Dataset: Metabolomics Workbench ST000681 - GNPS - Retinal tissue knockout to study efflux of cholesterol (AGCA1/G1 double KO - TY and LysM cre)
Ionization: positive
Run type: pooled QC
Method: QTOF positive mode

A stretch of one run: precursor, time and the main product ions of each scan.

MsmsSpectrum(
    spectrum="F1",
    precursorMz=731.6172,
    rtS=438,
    msms=[
    (728.560, 100),
    (337.275, 48),
    (392.292, 24),
    (590.555, 16),
    (587.540, 14),
    (184.072, 14),
    (365.305, 8),
    (339.289, 4),
    (364.261, 3),
    (449.340, 3),
    (307.300, 3),
    (460.283, 2),
    (294.314, 2),
    (565.515, 2)
]
)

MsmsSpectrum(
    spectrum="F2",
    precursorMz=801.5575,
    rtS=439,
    msms=[
    (761.591, 100),
    (184.074, 23),
    (801.562, 19),
    (219.175, 7),
    (728.558, 5),
    (731.595, 4),
    (742.535, 4),
    (185.076, 3),
    (758.524, 1),
    (762.606, 1),
    (606.558, 1)
]
)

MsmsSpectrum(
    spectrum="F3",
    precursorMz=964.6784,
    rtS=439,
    msms=[
    (864.648, 100),
    (964.679, 56),
    (184.073, 20),
    (814.631, 19),
    (679.567, 1)
]
)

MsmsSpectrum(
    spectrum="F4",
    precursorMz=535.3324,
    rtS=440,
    msms=[
    (535.336, 100),
    (413.265, 62),
    (149.023, 41),
    (391.285, 25),
    (301.140, 8),
    (279.158, 7),
    (167.032, 5),
    (235.053, 4),
    (291.116, 4),
    (264.270, 3),
    (265.275, 3),
    (517.515, 2),
    (147.115, 2),
    (396.270, 2)
]
)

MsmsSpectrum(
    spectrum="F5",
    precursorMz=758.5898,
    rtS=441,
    msms=[
    (756.574, 100),
    (754.574, 82),
    (613.555, 46),
    (738.624, 43),
    (605.552, 32),
    (615.570, 22),
    (576.573, 21),
    (363.290, 19),
    (264.269, 15),
    (184.074, 10),
    (392.295, 8),
    (364.295, 7),
    (558.567, 7),
    (740.626, 7)
]
)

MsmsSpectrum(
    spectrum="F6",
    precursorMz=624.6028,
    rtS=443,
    msms=[
    (624.606, 100),
    (605.319, 34),
    (59.063, 21),
    (588.534, 6),
    (279.116, 6),
    (335.179, 4),
    (548.540, 4),
    (223.052, 2),
    (271.207, 2),
    (264.269, 1),
    (297.126, 1),
    (549.249, 1),
    (343.086, 1),
    (566.548, 1)
]
)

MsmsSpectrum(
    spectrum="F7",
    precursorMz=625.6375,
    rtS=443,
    msms=[
    (59.063, 100),
    (605.315, 54),
    (548.539, 38),
    (264.268, 15),
    (566.553, 10),
    (549.550, 10),
    (60.065, 9),
    (588.541, 9),
    (567.563, 4),
    (279.118, 3),
    (282.281, 2)
]
)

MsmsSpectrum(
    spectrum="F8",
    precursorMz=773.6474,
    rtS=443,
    msms=[
    (632.570, 100),
    (625.611, 77),
    (624.604, 41),
    (699.571, 33),
    (184.073, 19),
    (631.566, 6),
    (548.540, 6),
    (699.500, 6),
    (605.317, 5),
    (549.542, 3),
    (264.270, 2),
    (566.542, 1),
    (588.537, 1)
]
)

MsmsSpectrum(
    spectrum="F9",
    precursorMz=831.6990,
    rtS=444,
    msms=[
    (831.696, 100),
    (822.602, 37),
    (184.074, 29),
    (681.581, 27),
    (679.564, 23),
    (820.586, 21),
    (802.629, 16),
    (762.601, 3),
    (773.610, 3),
    (632.574, 1),
    (764.609, 1),
    (266.173, 1),
    (680.572, 1),
    (588.537, 1)
]
)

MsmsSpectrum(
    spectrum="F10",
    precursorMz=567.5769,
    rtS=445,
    msms=[
    (549.544, 100),
    (265.272, 33),
    (264.269, 33),
    (531.534, 11),
    (283.283, 5),
    (282.279, 5),
    (252.269, 3),
    (519.533, 3),
    (253.271, 3)
]
)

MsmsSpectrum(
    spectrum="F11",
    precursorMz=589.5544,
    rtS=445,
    msms=[
    (549.546, 100),
    (264.269, 51),
    (265.272, 49),
    (567.554, 15),
    (531.535, 11),
    (282.280, 7),
    (283.283, 7),
    (252.269, 5),
    (253.272, 5),
    (519.531, 3),
    (587.663, 2)
]
)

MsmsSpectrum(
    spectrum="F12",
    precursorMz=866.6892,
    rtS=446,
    msms=[
    (849.599, 100),
    (663.499, 94),
    (588.533, 84),
    (866.677, 52),
    (762.602, 6),
    (184.073, 5),
    (301.141, 5),
    (748.626, 4),
    (791.625, 3),
    (681.590, 2),
    (849.744, 1),
    (784.586, 1)
]
)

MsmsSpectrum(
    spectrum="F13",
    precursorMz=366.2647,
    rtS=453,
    msms=[
    (88.113, 100),
    (301.142, 81),
    (149.023, 21),
    (366.262, 7),
    (101.061, 1)
]
)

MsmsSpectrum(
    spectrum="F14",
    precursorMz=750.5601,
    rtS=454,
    msms=[
    (750.560, 100),
    (721.510, 31),
    (88.113, 10),
    (748.168, 1)
]
)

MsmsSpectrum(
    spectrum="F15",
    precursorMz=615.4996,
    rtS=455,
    msms=[
    (615.502, 100),
    (412.294, 18),
    (395.260, 11),
    (367.270, 4),
    (203.130, 4),
    (395.281, 3),
    (279.185, 2),
    (412.240, 2),
    (175.131, 2),
    (233.186, 2),
    (426.379, 1),
    (261.173, 1),
    (59.071, 1),
    (59.061, 1)
]
)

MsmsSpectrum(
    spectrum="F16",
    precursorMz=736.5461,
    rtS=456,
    msms=[
    (685.435, 100),
    (736.550, 60),
    (733.586, 18),
    (733.517, 15),
    (592.575, 8),
    (666.505, 6),
    (74.098, 5),
    (551.322, 4),
    (184.073, 4),
    (495.264, 3),
    (607.390, 3),
    (663.469, 2),
    (666.455, 2),
    (666.635, 2)
]
)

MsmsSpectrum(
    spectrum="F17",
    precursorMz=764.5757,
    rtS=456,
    msms=[
    (764.576, 100),
    (685.437, 33),
    (736.549, 33),
    (102.129, 14),
    (663.455, 8),
    (733.587, 5),
    (733.506, 4),
    (184.073, 4),
    (607.390, 3),
    (579.538, 3),
    (623.505, 3),
    (592.575, 3),
    (666.501, 2),
    (551.332, 2)
]
)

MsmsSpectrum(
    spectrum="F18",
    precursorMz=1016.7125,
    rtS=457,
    msms=[
    (790.633, 100),
    (1016.713, 59),
    (651.536, 48),
    (848.648, 44),
    (813.686, 39),
    (792.550, 27),
    (184.073, 18)
]
)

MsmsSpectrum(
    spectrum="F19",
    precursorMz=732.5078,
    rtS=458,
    msms=[
    (730.577, 100),
    (591.570, 84),
    (339.290, 54),
    (392.294, 25),
    (589.558, 15),
    (340.293, 13),
    (341.295, 9),
    (393.295, 6),
    (394.299, 4),
    (184.073, 4),
    (307.299, 3),
    (732.514, 3),
    (462.301, 3),
    (294.316, 2)
]
)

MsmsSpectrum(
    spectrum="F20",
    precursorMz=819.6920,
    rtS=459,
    msms=[
    (812.614, 100),
    (753.537, 19),
    (184.072, 18),
    (629.544, 9),
    (761.586, 4),
    (607.567, 3),
    (809.649, 3),
    (627.538, 3),
    (185.076, 2),
    (219.174, 2),
    (186.078, 1),
    (760.610, 1),
    (812.541, 1)
]
)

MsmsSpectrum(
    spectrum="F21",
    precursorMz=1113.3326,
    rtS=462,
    msms=[
    (782.605, 100),
    (641.588, 91),
    (1113.336, 24),
    (723.497, 2),
    (599.501, 2)
]
)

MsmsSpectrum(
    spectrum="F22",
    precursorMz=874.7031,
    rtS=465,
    msms=[
    (838.636, 100),
    (816.652, 27),
    (779.554, 17),
    (655.565, 10),
    (874.705, 8),
    (824.622, 5),
    (653.544, 4),
    (184.073, 4),
    (633.588, 3),
    (683.604, 2),
    (824.557, 1)
]
)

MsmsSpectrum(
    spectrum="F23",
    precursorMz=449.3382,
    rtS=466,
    msms=[
    (149.023, 100),
    (59.063, 49),
    (391.285, 21),
    (449.339, 17),
    (167.035, 8),
    (279.159, 6),
    (301.144, 4),
    (121.029, 2)
]
)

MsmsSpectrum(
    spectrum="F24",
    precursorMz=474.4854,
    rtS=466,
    msms=[
    (149.023, 100),
    (449.336, 86),
    (391.289, 46),
    (279.155, 12),
    (474.487, 10),
    (167.035, 9),
    (107.072, 8),
    (301.138, 3),
    (449.439, 3),
    (59.066, 2),
    (301.150, 2),
    (457.482, 2),
    (89.059, 1),
    (196.093, 1)
]
)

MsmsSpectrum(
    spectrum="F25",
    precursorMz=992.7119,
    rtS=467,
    msms=[
    (992.712, 100),
    (607.564, 15),
    (748.593, 14),
    (184.073, 10),
    (301.140, 3),
    (601.517, 2),
    (636.559, 1),
    (552.529, 1),
    (313.275, 1),
    (579.535, 1),
    (579.288, 1),
    (534.527, 1),
    (363.292, 1),
    (478.390, 1)
]
)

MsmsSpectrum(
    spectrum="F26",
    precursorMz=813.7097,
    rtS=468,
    msms=[
    (806.638, 100),
    (184.073, 56),
    (633.582, 29),
    (774.602, 21),
    (796.578, 15),
    (415.320, 11),
    (665.583, 6),
    (392.293, 4),
    (551.508, 4),
    (628.539, 3),
    (806.535, 3),
    (387.289, 3),
    (795.680, 2),
    (655.569, 2)
]
)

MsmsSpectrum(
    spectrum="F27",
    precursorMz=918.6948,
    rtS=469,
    msms=[
    (918.696, 100),
    (813.686, 78),
    (890.667, 68),
    (842.662, 56),
    (184.072, 27),
    (806.634, 24),
    (813.599, 4),
    (633.587, 3),
    (796.596, 3),
    (842.557, 2),
    (774.620, 2),
    (796.571, 2),
    (665.570, 1),
    (657.570, 1)
]
)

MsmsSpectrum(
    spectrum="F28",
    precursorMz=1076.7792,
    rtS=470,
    msms=[
    (1018.727, 100),
    (1076.782, 40),
    (1040.714, 11),
    (981.642, 5),
    (184.073, 5),
    (857.646, 4),
    (1015.472, 1)
]
)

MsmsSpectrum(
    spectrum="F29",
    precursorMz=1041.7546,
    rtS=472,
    msms=[
    (982.641, 100),
    (858.648, 64),
    (857.642, 9),
    (1038.388, 9),
    (981.635, 8),
    (836.661, 5),
    (1015.700, 3)
]
)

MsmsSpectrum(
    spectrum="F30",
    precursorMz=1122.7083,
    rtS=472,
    msms=[
    (1041.717, 100),
    (982.643, 28),
    (1122.719, 25),
    (858.647, 25),
    (1040.714, 15),
    (857.643, 4),
    (981.644, 3),
    (1042.717, 2),
    (836.666, 2)
]
)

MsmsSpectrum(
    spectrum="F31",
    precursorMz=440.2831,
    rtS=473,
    msms=[
    (149.023, 100),
    (313.274, 90),
    (440.285, 27),
    (205.086, 22),
    (313.158, 19),
    (313.135, 10),
    (59.051, 8),
    (313.195, 7),
    (307.965, 6),
    (313.324, 5),
    (289.199, 5),
    (101.059, 5),
    (57.076, 4),
    (115.075, 4)
]
)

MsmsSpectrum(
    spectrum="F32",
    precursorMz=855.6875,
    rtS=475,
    msms=[
    (833.712, 100),
    (855.691, 59),
    (691.525, 18),
    (184.073, 16),
    (833.617, 6),
    (796.621, 6),
    (823.673, 6),
    (784.613, 6),
    (799.546, 4),
    (777.563, 4),
    (672.624, 3),
    (385.277, 1),
    (386.281, 1),
    (764.599, 1)
]
)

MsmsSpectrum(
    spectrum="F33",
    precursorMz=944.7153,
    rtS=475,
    msms=[
    (944.710, 100),
    (855.692, 79),
    (833.710, 44),
    (184.073, 13),
    (796.618, 11),
    (691.528, 7),
    (672.626, 6),
    (799.547, 5),
    (777.566, 3),
    (833.620, 2),
    (784.585, 2),
    (823.670, 2),
    (756.497, 1),
    (784.654, 1)
]
)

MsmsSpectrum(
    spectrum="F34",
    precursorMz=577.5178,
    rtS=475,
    msms=[
    (264.268, 100),
    (292.299, 31),
    (265.270, 25),
    (558.565, 15),
    (282.278, 13),
    (559.565, 9),
    (252.268, 8),
    (293.302, 6),
    (310.309, 4),
    (283.282, 3),
    (546.561, 3),
    (312.327, 3),
    (280.301, 3),
    (547.558, 2)
]
)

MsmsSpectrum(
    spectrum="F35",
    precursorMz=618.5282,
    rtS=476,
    msms=[
    (361.274, 100),
    (616.565, 74),
    (240.269, 10),
    (601.518, 10),
    (615.551, 5),
    (269.229, 5)
]
)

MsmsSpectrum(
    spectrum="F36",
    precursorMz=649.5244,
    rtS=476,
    msms=[
    (618.517, 100),
    (617.513, 38),
    (361.273, 9),
    (616.563, 5),
    (240.268, 1),
    (601.523, 1)
]
)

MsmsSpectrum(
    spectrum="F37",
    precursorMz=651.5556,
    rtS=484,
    msms=[
    (628.605, 100),
    (262.253, 50),
    (646.603, 35),
    (610.594, 11),
    (264.267, 11),
    (645.549, 9),
    (280.264, 6),
    (250.254, 5),
    (602.591, 3),
    (341.304, 3),
    (342.311, 2),
    (287.238, 2),
    (620.604, 1),
    (598.589, 1)
]
)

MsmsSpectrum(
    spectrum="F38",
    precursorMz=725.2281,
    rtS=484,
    msms=[
    (683.498, 100),
    (628.602, 46),
    (651.541, 26),
    (646.610, 11),
    (725.232, 7),
    (262.254, 7),
    (610.590, 5),
    (684.202, 5),
    (667.534, 4),
    (646.547, 4),
    (59.063, 3),
    (645.553, 3),
    (335.122, 2),
    (598.600, 2)
]
)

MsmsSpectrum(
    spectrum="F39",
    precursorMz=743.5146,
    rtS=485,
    msms=[
    (732.585, 100),
    (683.501, 32),
    (743.524, 21),
    (313.275, 17),
    (628.600, 11),
    (341.305, 11),
    (420.323, 11),
    (343.195, 7),
    (591.566, 6),
    (392.291, 5),
    (628.535, 5),
    (725.500, 5),
    (184.073, 4),
    (725.241, 4)
]
)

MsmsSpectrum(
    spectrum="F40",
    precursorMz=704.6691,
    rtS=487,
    msms=[
    (668.590, 100),
    (642.576, 25),
    (704.665, 20),
    (628.605, 5),
    (59.062, 4),
    (540.533, 3),
    (668.489, 1)
]
)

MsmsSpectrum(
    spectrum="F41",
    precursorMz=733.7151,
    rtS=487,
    msms=[
    (668.588, 100),
    (704.664, 27),
    (642.580, 23),
    (668.509, 10),
    (628.603, 6),
    (733.724, 5),
    (540.536, 2),
    (88.113, 2),
    (313.272, 2),
    (704.572, 1),
    (704.596, 1),
    (184.072, 1),
    (610.600, 1)
]
)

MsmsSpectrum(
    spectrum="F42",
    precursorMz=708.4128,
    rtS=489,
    msms=[
    (475.415, 100),
    (419.350, 86),
    (548.503, 69),
    (149.059, 20),
    (708.417, 12),
    (531.481, 11),
    (167.069, 9),
    (413.270, 9),
    (163.111, 6),
    (219.175, 4),
    (205.123, 4),
    (667.242, 3),
    (88.112, 3),
    (473.894, 1)
]
)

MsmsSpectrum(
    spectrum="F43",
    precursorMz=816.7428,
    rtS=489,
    msms=[
    (184.073, 100),
    (185.075, 11),
    (798.692, 4),
    (814.095, 2),
    (797.693, 2)
]
)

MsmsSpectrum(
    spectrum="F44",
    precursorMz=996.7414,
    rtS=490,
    msms=[
    (837.682, 100),
    (996.743, 67),
    (778.606, 28),
    (654.614, 15),
    (816.703, 13),
    (837.561, 8),
    (652.539, 8),
    (184.072, 6),
    (815.703, 1)
]
)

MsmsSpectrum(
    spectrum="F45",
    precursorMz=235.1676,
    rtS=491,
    msms=[
    (235.168, 100),
    (57.072, 21),
    (179.104, 21),
    (57.083, 6),
    (123.041, 6),
    (179.933, 3)
]
)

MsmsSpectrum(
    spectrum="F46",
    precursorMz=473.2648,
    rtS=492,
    msms=[
    (366.265, 100),
    (279.094, 28),
    (235.164, 19),
    (380.284, 17),
    (149.024, 16),
    (59.064, 16),
    (380.263, 12),
    (363.306, 6),
    (195.117, 5),
    (380.327, 5),
    (179.106, 5),
    (307.217, 4),
    (366.230, 4),
    (349.226, 4)
]
)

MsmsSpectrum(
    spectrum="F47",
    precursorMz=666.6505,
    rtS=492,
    msms=[
    (640.622, 100),
    (478.392, 66),
    (622.613, 30),
    (366.264, 23),
    (631.559, 13),
    (648.629, 12),
    (365.296, 11),
    (649.574, 11),
    (380.272, 9),
    (59.062, 8),
    (363.282, 8),
    (290.257, 7),
    (343.313, 6),
    (300.289, 6)
]
)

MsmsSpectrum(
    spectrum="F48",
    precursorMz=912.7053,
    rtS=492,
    msms=[
    (666.637, 100),
    (640.622, 76),
    (478.391, 50),
    (622.613, 33),
    (666.582, 25),
    (631.560, 21),
    (648.629, 18),
    (366.264, 17),
    (364.291, 14),
    (912.692, 13),
    (342.309, 13),
    (197.080, 12),
    (649.565, 11),
    (365.301, 10)
]
)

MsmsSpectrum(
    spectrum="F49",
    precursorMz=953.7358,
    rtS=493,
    msms=[
    (953.741, 100),
    (666.637, 100),
    (912.708, 67),
    (640.625, 46),
    (478.391, 33),
    (622.609, 25),
    (648.629, 20),
    (912.604, 16),
    (649.575, 15),
    (197.079, 14),
    (837.682, 12),
    (782.556, 12),
    (838.700, 8),
    (631.546, 8)
]
)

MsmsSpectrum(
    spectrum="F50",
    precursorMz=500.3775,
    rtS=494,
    msms=[
    (367.269, 100),
    (149.024, 96),
    (384.333, 67),
    (500.382, 63),
    (382.288, 34),
    (175.131, 25),
    (382.236, 24),
    (382.267, 22),
    (302.141, 21),
    (59.053, 16),
    (483.341, 14),
    (384.291, 12),
    (233.171, 12),
    (384.303, 11)
]
)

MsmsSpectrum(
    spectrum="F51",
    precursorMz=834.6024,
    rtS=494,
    msms=[
    (579.535, 100),
    (834.603, 69),
    (184.072, 16),
    (694.540, 15),
    (367.268, 5),
    (384.332, 4),
    (500.383, 4),
    (407.262, 3),
    (384.293, 2),
    (382.283, 2),
    (253.253, 2),
    (483.361, 2),
    (693.624, 2),
    (149.026, 1)
]
)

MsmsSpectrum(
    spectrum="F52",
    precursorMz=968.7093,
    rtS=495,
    msms=[
    (946.731, 100),
    (968.710, 17),
    (184.073, 11),
    (844.685, 3),
    (834.606, 3),
    (579.535, 1),
    (909.649, 1)
]
)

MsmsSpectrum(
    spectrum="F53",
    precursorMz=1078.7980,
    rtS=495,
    msms=[
    (1068.746, 100),
    (1009.673, 33),
    (885.679, 28),
    (1020.746, 10),
    (1069.748, 5),
    (1078.793, 4),
    (863.692, 2),
    (1010.684, 1)
]
)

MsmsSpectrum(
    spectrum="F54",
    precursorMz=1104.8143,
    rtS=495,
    msms=[
    (1046.761, 100),
    (1104.815, 45),
    (1068.748, 13),
    (184.074, 5),
    (1020.750, 5),
    (1009.671, 4),
    (885.679, 2),
    (1047.772, 2),
    (1043.418, 1),
    (1078.804, 1)
]
)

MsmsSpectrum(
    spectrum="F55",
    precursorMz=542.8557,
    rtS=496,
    msms=[
    (367.195, 100),
    (535.379, 18),
    (251.185, 11),
    (535.404, 5),
    (536.386, 4),
    (368.203, 4),
    (125.001, 3),
    (209.162, 3),
    (268.177, 2),
    (143.155, 2),
    (268.234, 2),
    (163.010, 2),
    (185.136, 1),
    (175.137, 1)
]
)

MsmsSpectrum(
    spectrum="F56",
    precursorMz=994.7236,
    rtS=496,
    msms=[
    (972.747, 100),
    (994.726, 18),
    (184.073, 10),
    (718.521, 1)
]
)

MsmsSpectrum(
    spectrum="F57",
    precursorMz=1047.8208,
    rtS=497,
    msms=[
    (184.072, 100),
    (1044.420, 55),
    (185.075, 29),
    (972.748, 9),
    (1030.782, 8),
    (651.535, 7),
    (994.731, 7),
    (124.999, 5),
    (737.532, 5)
]
)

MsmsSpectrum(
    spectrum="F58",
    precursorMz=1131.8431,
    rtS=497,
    msms=[
    (1052.772, 100),
    (1047.768, 68),
    (1131.846, 33),
    (1046.756, 14),
    (869.708, 5),
    (1048.771, 4),
    (993.696, 3),
    (771.497, 3),
    (1068.723, 1),
    (863.691, 1)
]
)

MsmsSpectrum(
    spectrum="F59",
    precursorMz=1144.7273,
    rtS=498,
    msms=[
    (1144.729, 100),
    (1052.770, 35),
    (1131.841, 30),
    (1047.762, 23),
    (1046.752, 18),
    (1048.761, 3),
    (1132.686, 2),
    (1084.714, 2),
    (1068.748, 2),
    (863.695, 1),
    (718.517, 1),
    (1060.763, 1),
    (993.688, 1),
    (550.325, 1)
]
)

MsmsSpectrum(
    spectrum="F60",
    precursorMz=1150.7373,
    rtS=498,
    msms=[
    (1144.733, 100),
    (1150.745, 72),
    (1068.746, 40),
    (1052.771, 11),
    (1131.838, 11),
    (1047.765, 8),
    (1046.760, 7),
    (1009.674, 4),
    (1084.704, 3),
    (1069.762, 2),
    (1145.732, 2),
    (1049.767, 2),
    (1048.767, 2),
    (885.674, 2)
]
)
